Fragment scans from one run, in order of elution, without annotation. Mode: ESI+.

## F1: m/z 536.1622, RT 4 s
415.0345:440 359.0269:135 344.9745:234 341.0159:95 299.0603:999 281.0498:763 223.0624:101 221.0833:121 167.0544:124 149.0441:568

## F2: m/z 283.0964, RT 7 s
266.1546:128 265.2213:999 256.1690:104 247.2155:169 241.1393:65 238.0646:55 237.2621:108 225.2310:65 219.1863:49 185.0636:50

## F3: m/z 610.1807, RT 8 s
425.3240:126 418.9941:86 400.9833:114 355.0680:999 299.0609:195 285.0081:268 281.0501:117 239.0937:123 221.0831:299 149.0442:158

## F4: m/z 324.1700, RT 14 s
324.1679:999 322.1515:16 322.0140:44 283.1406:39 281.1260:60 279.1086:20 255.1091:21 253.0944:495 184.8878:45 128.9529:62

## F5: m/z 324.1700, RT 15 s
307.2480:516 306.2668:752 297.1818:236 283.1489:112 281.0330:268 280.1138:289 279.1997:999 267.1581:97 264.2253:200 253.1487:404

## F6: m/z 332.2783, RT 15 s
309.9835:131 305.8609:226 290.2466:900 279.9548:155 278.8118:163 274.9095:164 250.0847:303 248.1996:195 177.0438:554 128.9528:999

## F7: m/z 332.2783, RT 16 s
315.3383:999 314.2281:542 290.2488:652 289.2236:575 288.0571:259 287.2042:540 269.2798:259 261.2154:423 250.0590:423 247.1411:251

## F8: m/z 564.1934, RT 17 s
547.3698:999 546.4443:913 537.5029:254 521.1705:284 520.2018:582 504.1371:272 501.1082:208 493.1249:337 483.3757:560 466.5057:279

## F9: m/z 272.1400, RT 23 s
272.1380:90 229.0953:379 229.0470:73 228.0869:269 212.0680:999 186.0527:67 185.0448:65 184.0370:85 158.0215:85 98.9750:335

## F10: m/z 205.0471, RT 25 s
188.0635:105 187.0925:119 163.9136:999 162.9359:137 161.0670:235 149.0549:43 147.1679:45 144.9995:93 144.1817:49 133.0065:47

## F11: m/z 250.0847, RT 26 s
250.0846:999 208.0755:17 207.0623:16 207.0243:178 206.0292:27 205.0089:28 190.0455:25 173.0375:24 171.0218:20 162.0146:18

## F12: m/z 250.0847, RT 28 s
233.1480:136 232.1862:107 207.0023:999 206.0240:376 205.1783:84 190.1885:72

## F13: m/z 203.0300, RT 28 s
203.0316:999 201.0160:351 171.0167:79 161.0213:120 159.0420:186 159.0218:157 159.0057:98 144.0185:65 143.9983:69 142.1585:136

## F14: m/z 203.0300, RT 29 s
186.1307:67 185.1522:138 184.0764:72 161.9801:999 160.9944:55 159.0832:73 156.8557:68 143.0064:120 115.0708:52 114.0169:188

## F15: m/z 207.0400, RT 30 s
190.1761:378 189.0673:999 175.0405:58 165.9455:248 151.0574:125 149.1473:316 137.0146:77 135.1122:64 125.0035:55 121.1499:66

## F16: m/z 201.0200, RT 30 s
185.0322:136 177.9798:206 175.0367:104 173.9925:114 170.0090:112 160.0133:269 159.9694:671 159.0057:336 157.0263:999 142.0029:465

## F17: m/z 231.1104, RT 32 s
231.1105:326 214.0837:236 187.0605:999 187.0406:162 178.0239:144 164.0447:220 161.0212:113 161.0011:214 146.0343:496 143.0108:134

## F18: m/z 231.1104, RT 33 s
214.0894:999 213.1410:45 204.0944:99 190.0843:513 189.0315:45 188.0337:146 187.0297:688 174.0330:236 171.0487:56

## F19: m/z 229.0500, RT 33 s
229.0472:999 212.0685:58 197.0323:94 188.0683:60 187.0367:87 185.0451:300 169.0262:66 159.0057:192 144.0186:58 140.9953:58

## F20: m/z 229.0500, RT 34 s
212.0139:999 211.0100:371 201.0927:93 188.0149:399 186.1040:72 184.9452:239 183.0497:140 159.0536:42 156.8717:97 141.1412:51

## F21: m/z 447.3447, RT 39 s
431.1254:999 430.3397:177 429.2274:199 359.0771:132 307.1835:445 289.1339:985 288.3579:123 141.0757:645 99.0999:116 85.0589:171

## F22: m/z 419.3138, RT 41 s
402.0675:97 401.1545:199 375.1172:126 359.9032:77 358.9745:114 356.2137:91 293.1824:350 275.1581:999 148.9995:163 127.0359:698

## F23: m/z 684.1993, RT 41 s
359.0268:999 355.0679:312 341.0163:577 299.0607:235 285.0081:436 281.0494:154 239.0940:153 225.0415:424 221.0831:450 149.0441:530

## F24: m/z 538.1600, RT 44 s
417.0327:789 361.0247:216 346.9735:280 301.0573:999 300.0609:383 299.0603:755 283.0471:622 282.0509:241 281.0497:582 149.0441:797

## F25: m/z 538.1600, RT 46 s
521.1412:999 520.2172:64 505.1121:405 282.9799:117 282.0877:37 281.0663:147

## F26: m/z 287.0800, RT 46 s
259.9690:36 227.0787:150 227.0287:94 225.0130:41 205.0470:377 201.0156:43 177.0665:999 97.0044:45

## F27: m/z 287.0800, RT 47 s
270.1573:183 269.1927:304 259.2066:51 246.0923:111 245.0931:70 241.9328:85 227.0272:883 205.0527:530 203.2136:89 177.0612:999

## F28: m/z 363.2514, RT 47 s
343.1109:48 205.0472:999 170.9074:45 161.0580:70 153.1450:37 149.0225:267 144.0622:180 98.0563:43

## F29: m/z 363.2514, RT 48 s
346.3007:152 345.2797:358 327.2420:115 320.1144:117 319.0471:203 265.1786:335 247.0509:999 205.0458:403 149.0052:307 99.1006:407

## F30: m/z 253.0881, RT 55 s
236.1536:132 235.0691:999 217.8845:60 217.1565:288 210.9260:128 210.0958:113 209.1370:196 197.1573:93 194.9781:219 193.0809:146

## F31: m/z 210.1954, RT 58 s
193.7866:31 193.0768:109 182.1032:92 168.9429:40 167.0745:30 166.0241:180 165.0638:999 153.0907:35 149.9731:731 149.1229:31

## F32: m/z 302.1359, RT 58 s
302.1362:293 300.0999:208 268.0848:36 242.1135:107 231.0625:999 229.0468:202 214.0634:46 197.0323:31

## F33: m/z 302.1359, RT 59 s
285.1944:238 284.2758:64 267.2709:45 261.0769:111 260.1818:71 259.1183:190 258.2085:89 257.1480:49 242.1501:106 231.0587:999

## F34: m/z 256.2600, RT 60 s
256.2621:999 239.9179:11 233.8982:19 232.8825:33 229.9221:53 223.0487:8 214.9533:9 213.8877:12 187.0365:52 98.9749:47

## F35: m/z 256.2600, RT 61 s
239.1002:700 238.2227:999 233.9642:163 228.1287:183 226.1024:112 220.2678:203 215.7806:134 214.9663:174 186.0737:111 185.0719:101

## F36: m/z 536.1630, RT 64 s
415.0346:472 359.0270:151 344.9746:216 341.0162:90 299.0603:999 281.0497:809 223.0622:98 221.0831:118 167.0544:121 149.0441:541

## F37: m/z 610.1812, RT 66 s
418.9922:68 415.0344:89 400.9833:121 355.0680:999 299.0602:193 285.0082:305 281.0496:143 239.0934:137 221.0832:273 149.0441:179

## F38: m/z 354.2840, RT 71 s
337.2625:368 336.2153:111 318.3066:62 313.1475:52 311.2233:67 309.1808:102 296.0927:52 267.0675:54 175.0656:683 103.0367:999

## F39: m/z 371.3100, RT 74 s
348.9010:94 329.0065:81 310.9949:70 285.0089:53 268.9480:80 195.0347:999 129.0539:174 116.9675:155 111.0435:190 101.0592:64

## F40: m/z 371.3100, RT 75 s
355.1685:299 354.2238:77 353.2490:156 329.8282:58 329.0256:136 259.1478:999 241.1243:383 195.0740:67 147.0042:227 128.9986:373

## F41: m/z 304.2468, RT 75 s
302.0980:68 281.9541:106 244.1113:93 233.0578:999 231.0424:168 214.9236:33

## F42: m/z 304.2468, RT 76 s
287.1396:999 286.0591:227 276.9765:208 262.9553:222 261.1852:251 260.1805:267 246.2882:170 243.9200:413 241.2354:170 233.1454:795

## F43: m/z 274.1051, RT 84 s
274.1046:165 231.0627:54 214.0836:91 203.0314:999 201.0159:150

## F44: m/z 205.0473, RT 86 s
188.1976:54 187.1298:315 170.0005:86 163.9248:999 163.1373:130 161.0890:242 158.9774:50 144.9542:165 135.0633:106 133.0180:49

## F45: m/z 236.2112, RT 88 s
219.1351:327 218.2664:480 194.8975:773 192.0777:405 191.1582:999 165.9343:165 165.1803:400 159.1364:247 150.8899:148 138.1364:132

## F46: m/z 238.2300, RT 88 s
238.2266:999 229.9227:43 224.9243:14 214.9289:65 214.8936:23 196.0381:14 196.0098:24 171.0368:28 167.1534:92 153.0265:125

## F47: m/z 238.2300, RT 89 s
221.1141:446 220.1585:999 197.0953:306 196.1234:230 195.0623:198 192.1801:164 181.0465:205 180.1046:143 167.1355:553 150.9928:156

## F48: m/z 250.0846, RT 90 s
250.0845:999 207.0242:176 206.0294:38 205.0088:26 193.1687:28 191.1535:19 190.0453:23 173.0375:18 171.0218:19 162.0144:17

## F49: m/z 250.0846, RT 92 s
232.2372:325 208.9252:81 207.0578:927 205.9303:999 205.0741:252 204.0388:75 189.1713:41 179.0646:191 177.1104:57 164.1890:57

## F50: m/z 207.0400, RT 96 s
189.1813:999 179.0918:123 166.0149:405 164.9269:92 164.0919:110 163.0074:209 161.1080:95 151.0461:385 137.1318:139 132.9978:149

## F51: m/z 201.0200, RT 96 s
177.9798:244 173.9925:185 170.0088:156 160.0133:405 159.9693:768 159.0056:540 157.0262:999 142.0029:649 140.9951:153 125.9717:176

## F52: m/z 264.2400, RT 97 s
264.2422:999 255.9541:51 245.0093:19 235.0963:66 219.1858:28 209.9821:19 193.1688:390 191.1520:39 143.8994:24 130.9273:19

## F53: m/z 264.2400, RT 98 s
247.1173:608 246.1959:999 235.0628:579 222.9973:308 222.1433:251 221.1694:329 206.0820:261 193.2300:686 164.1404:233 152.0281:245

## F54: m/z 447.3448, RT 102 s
431.2414:840 430.4126:115 429.3163:133 411.3379:79 384.3139:70 359.1549:72 307.2386:332 289.0091:999 148.9928:93 141.0326:880

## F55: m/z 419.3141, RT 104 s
401.2099:183 376.9732:99 376.1125:92 375.2902:114 293.1424:404 275.1216:999 265.3160:79 149.0343:188 127.0728:864 85.1208:78

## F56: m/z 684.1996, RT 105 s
400.9840:149 359.0270:999 355.0676:280 341.0164:607 299.0600:220 285.0078:328 239.0927:163 225.0418:450 221.0831:395 149.0441:466

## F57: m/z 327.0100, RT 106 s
250.9993:47 174.9913:320 98.9838:999

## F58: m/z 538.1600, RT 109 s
417.0333:823 346.9711:294 301.0574:977 300.0615:379 299.0605:997 283.0471:692 282.0499:315 281.0497:564 167.0548:261 149.0441:999

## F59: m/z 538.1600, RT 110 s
521.1437:999 520.1382:104 505.0860:474 283.0350:124 282.1268:54 281.1172:94

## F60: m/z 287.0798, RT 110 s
227.0789:64 205.0472:118 177.0666:999 97.0046:38

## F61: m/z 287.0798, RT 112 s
270.2391:113 269.2439:277 265.2027:54 245.7328:149 242.1876:53 231.1012:75 227.0571:502 205.0007:492 186.9782:68 176.9620:999

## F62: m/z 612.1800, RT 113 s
357.0662:999 356.0689:307 355.0678:630 301.0560:137 299.0610:190 287.0062:166 285.0090:190 223.0798:137 221.0830:280 149.0443:235

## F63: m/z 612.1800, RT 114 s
595.0958:66 579.1346:84 373.1543:50 357.0406:999 356.0771:296 355.0025:492 283.0380:44 281.0219:46 223.0692:44 221.0559:44

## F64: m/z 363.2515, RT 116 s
346.1465:140 345.1541:124 322.9297:38 321.9749:55 321.1186:39 303.2014:46 265.1537:155 247.0237:999 204.9923:100 149.0779:186

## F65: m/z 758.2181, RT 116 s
415.0347:430 359.0267:718 355.0692:442 344.9758:225 341.0163:446 299.0605:999 281.0500:740 225.0422:290 221.0835:443 149.0439:581

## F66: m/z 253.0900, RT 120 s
236.2491:78 235.1718:999 217.2735:181 211.9757:67 211.0507:92 209.1317:80 207.2028:172 197.1805:183 194.9303:298 163.1470:68

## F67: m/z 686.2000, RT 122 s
669.4638:58 431.6841:57 431.0645:999 430.0990:335 429.1021:479 357.1127:180 355.1405:166 342.9168:100 342.1810:67 341.0512:98

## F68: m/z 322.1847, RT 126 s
305.1837:138 304.2624:173 293.7451:40 281.0390:49 277.9958:61 277.1580:999 265.2758:36 263.0486:45 251.1146:87 208.0288:35

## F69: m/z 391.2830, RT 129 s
373.2355:50 279.1038:919 261.1808:165 166.9448:180 148.9472:999 113.0370:294

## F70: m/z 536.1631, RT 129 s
415.0347:472 359.0272:137 344.9748:245 341.0164:127 299.0603:999 281.0498:763 223.0626:112 221.0832:125 167.0544:116 149.0441:555

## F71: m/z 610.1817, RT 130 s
418.9924:58 415.0347:93 400.9824:107 355.0679:999 299.0601:177 285.0080:330 281.0497:171 239.0934:128 221.0831:268 149.0440:139

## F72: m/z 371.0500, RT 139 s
355.1723:413 353.2112:162 329.0204:455 311.1127:59 283.1204:63 259.1765:999 241.1743:286 195.0034:130 146.9631:275 128.9792:326

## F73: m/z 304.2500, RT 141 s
289.8004:146 287.0751:999 286.2278:559 261.1025:133 260.0860:163 259.1286:293 245.0652:210 243.9390:258 241.1219:290 233.0446:422

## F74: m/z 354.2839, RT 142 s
337.1794:589 336.1610:214 318.3449:53 312.9593:55 309.1957:161 291.2670:52 283.1242:70 267.0690:59 175.0751:713 103.0469:999

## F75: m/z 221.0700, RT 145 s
203.1072:999 185.2018:223 180.1563:411 177.0151:262 176.1919:380 175.2085:170 161.9664:153 161.0632:430 151.0257:167 149.0682:147

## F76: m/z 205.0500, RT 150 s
188.1649:113 187.2113:267 177.1427:122 175.0777:96 163.9792:999 162.9508:99 162.0824:90 161.1028:227 145.0383:88 110.0154:82

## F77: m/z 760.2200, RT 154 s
505.2062:999 504.2651:215 503.1565:376 431.1566:319 430.1773:173 429.1767:446 355.0669:208 283.0148:503 282.1088:268 281.0089:778

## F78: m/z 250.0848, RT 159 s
232.1549:146 222.2089:171 214.1276:142 207.9873:127 207.0461:999 206.1252:629 205.1624:173 193.0945:160 179.0832:135 177.0347:112

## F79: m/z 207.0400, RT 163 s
189.1779:999 179.2148:189 167.1422:63 165.0931:184 161.0157:65 151.1719:132 147.0259:231 135.0520:122 131.1374:85 125.0946:53

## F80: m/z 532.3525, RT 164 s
532.3522:49 487.2951:277 431.2328:804 375.1704:999 319.1082:44

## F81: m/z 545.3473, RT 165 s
527.4058:999 513.3062:397 510.0613:304 503.5548:354 501.2995:258 500.2342:531 485.3465:260 368.3372:240 352.4246:262 247.1759:295

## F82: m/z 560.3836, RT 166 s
543.4487:76 542.3661:345 528.3771:39 515.4932:128 514.7898:46 497.2913:176 487.9838:41 487.2841:999 431.3932:89 361.1065:36

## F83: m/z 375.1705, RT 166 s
375.1706:550 319.1082:999 263.0456:512

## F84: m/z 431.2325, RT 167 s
375.1706:999 319.1082:580 263.0454:104

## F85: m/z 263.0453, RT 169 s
246.2559:145 245.2003:999 244.2173:97 221.2053:79 218.1252:104 217.1975:207 203.1857:102 183.0248:116 165.0659:143 134.9585:121

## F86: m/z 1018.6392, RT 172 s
1001.7076:366 1000.6510:999 973.1792:358 920.7108:148 886.9166:173 840.6411:382 822.3823:166 735.3071:186 570.1842:391 565.8513:165

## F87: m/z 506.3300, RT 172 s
489.3039:162 433.2391:549 432.2384:176 397.7540:50 387.1706:124 377.1770:999 376.1726:597 375.1690:79 321.1154:65 193.2434:52

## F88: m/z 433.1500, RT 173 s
377.1133:999 376.1933:248 375.3557:32 335.1563:170 321.0009:249 279.0829:232 245.0176:102 223.0031:57 215.1065:85

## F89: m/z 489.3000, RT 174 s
433.2402:285 432.2415:75 377.1768:999 376.1738:667 375.1703:78 321.1133:104 320.1117:82 319.1049:35

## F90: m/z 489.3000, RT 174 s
433.2970:999 432.3444:298 377.2004:121 376.1980:75

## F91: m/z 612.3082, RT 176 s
487.2952:105 431.2328:518 375.1705:999 319.1078:63 126.0214:36

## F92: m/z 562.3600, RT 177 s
559.0829:44 487.2962:152 431.2328:696 376.1597:64 375.1710:999 362.6918:46 344.8576:47 319.1052:72 308.9782:44 261.9955:57

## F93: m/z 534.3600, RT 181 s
534.3560:112 489.3011:402 488.2954:50 433.2388:999 432.2365:440 377.1764:983 376.1733:774 375.1635:118 290.9930:49 111.8809:44

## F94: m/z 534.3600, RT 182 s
489.9273:57 489.3272:999 488.3809:532 487.4892:55 433.2938:208 432.2920:155 431.2822:33

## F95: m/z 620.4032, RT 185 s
603.4498:999 602.3933:813 585.4452:86 584.2672:92 575.2827:139 557.4313:138 539.4464:92 279.1846:85 134.0187:169 133.0336:85

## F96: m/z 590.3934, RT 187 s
573.3663:279 572.4203:456 555.4902:122 554.4432:43 549.2839:999 545.3093:82 527.4364:117 509.3955:64 491.3964:78 465.4741:46

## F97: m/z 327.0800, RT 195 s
309.2679:109 250.9526:999 221.1539:30 177.0425:64 174.9394:109 133.0337:114 89.0350:31

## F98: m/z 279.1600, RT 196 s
261.1527:300 251.1352:32 243.2086:68 205.0190:999 149.0154:212

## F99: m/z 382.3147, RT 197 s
365.2370:257 364.2424:728 350.1643:86 347.2151:143 346.2370:74 338.2019:122 337.1330:472 319.2534:110 175.0489:597 103.0319:999

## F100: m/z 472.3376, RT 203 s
454.3071:437 427.4538:376 414.0124:218 413.0729:303 412.2640:268 391.0561:999 389.9597:714 384.3221:207 309.0491:852 308.2573:439

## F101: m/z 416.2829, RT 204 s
397.7482:53 373.0747:999 356.8393:51 330.0674:71 298.0422:172 236.8878:91 176.8743:135 160.9006:535 144.9266:148 104.9920:81

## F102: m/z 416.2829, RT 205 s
399.1887:179 398.0980:222 383.9511:137 373.1373:999 371.3997:439 356.9303:141 334.9970:811 334.0474:420 318.9267:169 317.9496:154

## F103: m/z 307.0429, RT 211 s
289.7527:999 271.1948:55 264.0862:168 246.9976:397 235.0708:34 220.9930:41 191.0825:52 177.0328:32 175.0369:513 149.0194:32

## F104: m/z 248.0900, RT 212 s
231.2304:31 230.1020:39 205.0281:999 204.0265:391 203.0357:126 189.1075:35 188.0475:51

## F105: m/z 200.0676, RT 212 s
176.9881:312 175.9845:221 158.9781:999 158.9671:164 157.9738:676 157.0260:134 117.9749:106 116.9715:227 98.9750:101 98.9609:153

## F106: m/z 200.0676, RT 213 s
183.0815:34 182.1341:87 158.8868:999 157.9116:318 140.9820:57 140.0186:144

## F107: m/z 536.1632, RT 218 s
415.0348:474 359.0270:149 344.9748:226 341.0168:85 299.0606:999 281.0500:838 223.0623:107 221.0833:114 167.0546:130 149.0442:551

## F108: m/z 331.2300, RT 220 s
274.1674:62 256.1800:138 199.1030:214 187.1239:120 185.0895:999

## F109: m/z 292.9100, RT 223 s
276.1157:99 275.1548:999 265.2169:167 261.0963:121 257.1809:219 237.2434:113 233.0278:288 165.1558:95 151.0980:109 149.1124:171

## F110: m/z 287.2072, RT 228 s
270.1531:269 269.2078:222 255.8932:53 255.1080:999 242.1205:90 228.0665:79 227.1439:114 187.1374:46 177.0395:532 155.0687:136

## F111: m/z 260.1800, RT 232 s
243.1591:80 242.1548:79 228.0568:122 201.0552:999 99.1386:46 85.0699:164

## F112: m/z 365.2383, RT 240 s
288.1541:54 256.1280:350 224.1019:33 174.1480:999 156.1376:61

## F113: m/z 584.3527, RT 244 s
566.4045:975 552.3820:455 548.4526:93 534.3920:905 516.3625:299 467.1566:39 466.2792:999 434.3663:129 412.2236:875 184.0172:200

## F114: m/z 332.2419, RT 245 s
332.2462:656 315.1629:527 274.0891:629 273.1348:999 256.2126:277 255.0754:369 171.2019:155 153.0706:196 144.9623:525 85.0146:362

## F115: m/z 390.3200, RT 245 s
358.2146:89 289.1934:999 288.1902:369 246.1505:55 244.1356:118 200.1472:188 199.1435:117 185.1266:67 130.0855:65 116.0703:287

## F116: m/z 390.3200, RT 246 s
373.2554:223 372.3128:257 345.2457:310 327.2749:334 309.1688:143 295.2469:306 289.1353:999 288.1750:226 227.0724:856 154.9721:207

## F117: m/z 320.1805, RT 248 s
320.1811:45 256.1277:89 188.1467:999 187.1430:662 117.0733:278 116.0701:648 98.0595:39

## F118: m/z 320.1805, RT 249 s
303.2093:50 302.2316:255 288.1528:999 275.2337:55 257.1944:40 256.2770:56 188.1123:701 187.1140:339

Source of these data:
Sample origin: Mus musculus
Instrument: LTQ Orbitrap Velos
Time: 1 days
Material: lung
Method: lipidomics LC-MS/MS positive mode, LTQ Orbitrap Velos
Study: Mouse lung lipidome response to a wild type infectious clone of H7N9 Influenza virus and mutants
